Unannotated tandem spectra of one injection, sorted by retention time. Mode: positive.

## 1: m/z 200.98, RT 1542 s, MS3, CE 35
173.02	100;
172.28	9;
155.07	4

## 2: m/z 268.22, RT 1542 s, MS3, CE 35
252.17	7;
212.07	100

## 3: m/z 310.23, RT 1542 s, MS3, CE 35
292.15	100;
282.16	12;
264.20	18;
244.29	2;
178.12	4;
165.98	13

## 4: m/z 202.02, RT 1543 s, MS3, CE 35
174.06	100;
173.04	14;
156.00	8

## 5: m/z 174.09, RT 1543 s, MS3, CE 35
157.11	7;
143.75	4;
129.10	100;
128.01	12;
105.94	16;
104.87	16;
87.92	38;
86.95	71;
60.89	4;
59.96	7

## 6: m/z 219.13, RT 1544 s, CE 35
201.04	87;
173.00	100;
132.00	25

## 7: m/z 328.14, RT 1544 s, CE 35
310.15	100

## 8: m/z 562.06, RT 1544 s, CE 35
549.80	37;
543.28	38;
524.53	16;
518.58	23;
513.01	16;
477.33	26;
476.69	38;
475.96	100;
456.22	20;
240.06	19

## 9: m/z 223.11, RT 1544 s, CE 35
206.07	2;
176.99	3;
119.97	100

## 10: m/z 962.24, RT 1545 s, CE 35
930.96	25;
925.81	10;
915.57	100;
886.28	4;
759.85	13;
685.46	11;
608.15	13;
522.62	5;
318.73	16

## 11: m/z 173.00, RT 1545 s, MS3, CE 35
156.10	5;
143.10	5;
127.97	100;
126.18	2;
114.05	2;
104.93	54;
86.95	76;
85.98	23;
59.95	7

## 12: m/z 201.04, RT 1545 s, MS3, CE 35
173.01	100;
155.05	4

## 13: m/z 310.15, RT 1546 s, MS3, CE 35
292.19	100;
282.08	10;
264.20	23;
246.10	2;
178.02	5;
165.96	15;
131.96	2;
120.03	6

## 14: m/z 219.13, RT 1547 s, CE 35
201.00	86;
173.03	100;
131.97	22

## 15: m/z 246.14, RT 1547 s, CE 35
229.04	100;
228.00	89;
211.89	2;
211.12	8;
200.16	5

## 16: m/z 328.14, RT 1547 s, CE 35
310.18	100

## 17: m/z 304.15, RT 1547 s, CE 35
298.39	3;
287.14	3;
286.19	26;
229.04	100;
215.05	7

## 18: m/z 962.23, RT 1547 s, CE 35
944.45	100;
829.85	73;
787.63	11;
681.63	57;
605.32	23;
528.68	57;
362.67	13

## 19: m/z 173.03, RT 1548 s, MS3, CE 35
155.99	2;
155.16	5;
143.09	4;
128.04	100;
114.02	4;
104.90	39;
86.88	59;
85.93	27;
59.88	2

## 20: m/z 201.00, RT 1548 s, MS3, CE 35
183.14	2;
173.06	100;
155.09	5

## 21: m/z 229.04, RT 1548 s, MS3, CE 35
212.09	100;
211.13	21;
201.03	11;
187.06	35;
183.00	8;
168.87	7

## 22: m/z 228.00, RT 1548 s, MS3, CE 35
211.12	100;
200.12	55

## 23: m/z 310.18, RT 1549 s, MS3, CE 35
292.20	100;
282.14	17;
264.16	18;
178.07	7;
167.04	3;
165.98	18

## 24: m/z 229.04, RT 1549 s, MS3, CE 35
201.14	100

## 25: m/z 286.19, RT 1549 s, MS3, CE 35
268.04	66;
210.82	100;
201.17	10;
182.94	70;
68.00	7

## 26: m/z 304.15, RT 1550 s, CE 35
286.06	24;
229.06	100;
215.04	10;
201.10	2

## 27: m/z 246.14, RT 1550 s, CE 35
229.02	100;
228.06	80;
222.66	2;
211.98	3;
210.94	4;
200.05	10

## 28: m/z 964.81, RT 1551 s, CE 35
948.12	77;
875.97	26;
798.39	14;
784.62	100;
398.70	39

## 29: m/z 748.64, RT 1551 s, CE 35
730.59	40;
726.82	27;
718.19	31;
650.14	27;
633.45	100;
617.65	27;
589.42	24;
583.95	39;
562.14	42;
439.36	32

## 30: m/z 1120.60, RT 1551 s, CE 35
687.98	100

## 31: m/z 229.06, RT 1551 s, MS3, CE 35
201.11	100

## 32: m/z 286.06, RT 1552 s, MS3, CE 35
269.19	5;
268.05	63;
240.16	16;
229.15	5;
215.35	9;
210.95	100;
201.08	13;
182.98	76;
156.04	5;
94.44	3

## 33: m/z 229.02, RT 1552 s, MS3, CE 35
212.01	100;
210.81	19;
201.06	4;
187.06	39;
183.06	4;
168.82	3

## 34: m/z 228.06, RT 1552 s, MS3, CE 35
211.02	100;
200.08	60;
182.10	3

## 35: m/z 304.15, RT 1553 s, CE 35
286.11	24;
229.05	100;
215.12	13;
201.10	3

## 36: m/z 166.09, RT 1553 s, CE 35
148.91	9;
119.96	100

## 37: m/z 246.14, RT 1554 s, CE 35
229.11	100;
228.08	74;
211.06	7;
200.08	9

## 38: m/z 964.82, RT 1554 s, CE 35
800.25	100;
771.50	80;
738.10	40;
631.03	62

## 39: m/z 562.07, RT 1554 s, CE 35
551.07	25;
549.47	21;
544.27	20;
531.19	18;
521.58	23;
516.79	21;
495.76	20;
476.54	60;
475.78	100;
456.17	37

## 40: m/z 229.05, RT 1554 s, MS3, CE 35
201.09	100

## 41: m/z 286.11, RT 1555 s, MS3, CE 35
268.01	33;
242.19	2;
240.37	6;
210.93	100;
200.96	12;
194.75	5;
182.97	54;
154.87	5;
153.82	4

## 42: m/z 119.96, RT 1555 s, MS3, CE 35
102.94	100;
93.06	48

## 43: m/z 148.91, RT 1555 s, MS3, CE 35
130.96	100;
107.11	9

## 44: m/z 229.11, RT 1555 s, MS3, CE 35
212.08	100;
210.91	12;
201.01	5;
187.00	38;
183.05	6;
168.90	6;
141.03	4

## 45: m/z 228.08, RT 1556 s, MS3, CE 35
211.10	100;
200.03	73;
181.96	3

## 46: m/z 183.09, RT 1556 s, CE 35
164.93	100;
146.93	45;
141.94	6;
128.90	9

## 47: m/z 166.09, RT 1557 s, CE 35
148.91	9;
119.92	100

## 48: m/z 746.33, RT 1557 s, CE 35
729.34	27;
728.36	51;
600.30	54;
582.16	100;
565.44	22;
564.79	17;
485.19	32;
467.16	36;
439.00	18;
354.29	35

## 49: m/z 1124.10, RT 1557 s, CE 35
1011.73	42;
1009.80	100;
839.90	49

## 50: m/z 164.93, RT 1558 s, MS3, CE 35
147.03	100;
146.32	14;
128.90	20;
110.95	5

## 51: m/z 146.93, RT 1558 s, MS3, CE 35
129.01	30;
111.04	29;
84.36	6;
68.84	100

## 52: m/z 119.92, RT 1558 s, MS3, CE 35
102.95	100;
93.91	5;
93.02	98

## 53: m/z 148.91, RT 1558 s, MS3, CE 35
130.81	100;
116.11	3;
52.31	10

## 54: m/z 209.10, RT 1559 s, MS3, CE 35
181.02	100

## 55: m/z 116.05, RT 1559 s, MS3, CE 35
69.97	100

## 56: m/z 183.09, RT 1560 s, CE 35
164.98	100;
146.86	46;
141.79	6;
128.95	10

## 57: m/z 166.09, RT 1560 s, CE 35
148.99	11;
120.03	100

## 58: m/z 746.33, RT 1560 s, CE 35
733.15	21;
728.29	18;
708.22	16;
600.29	47;
582.24	100;
564.09	21;
503.26	20;
485.32	19;
467.24	37;
354.09	29

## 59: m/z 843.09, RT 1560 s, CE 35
747.23	18;
669.14	13;
666.74	100;
616.24	18

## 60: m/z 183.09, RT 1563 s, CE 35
164.92	100;
146.95	54;
141.90	6;
128.97	13

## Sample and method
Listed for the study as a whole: food metagenome, blank sample
Mass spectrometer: LTQ-FT (Thermo Fisher Scientific)
Sample: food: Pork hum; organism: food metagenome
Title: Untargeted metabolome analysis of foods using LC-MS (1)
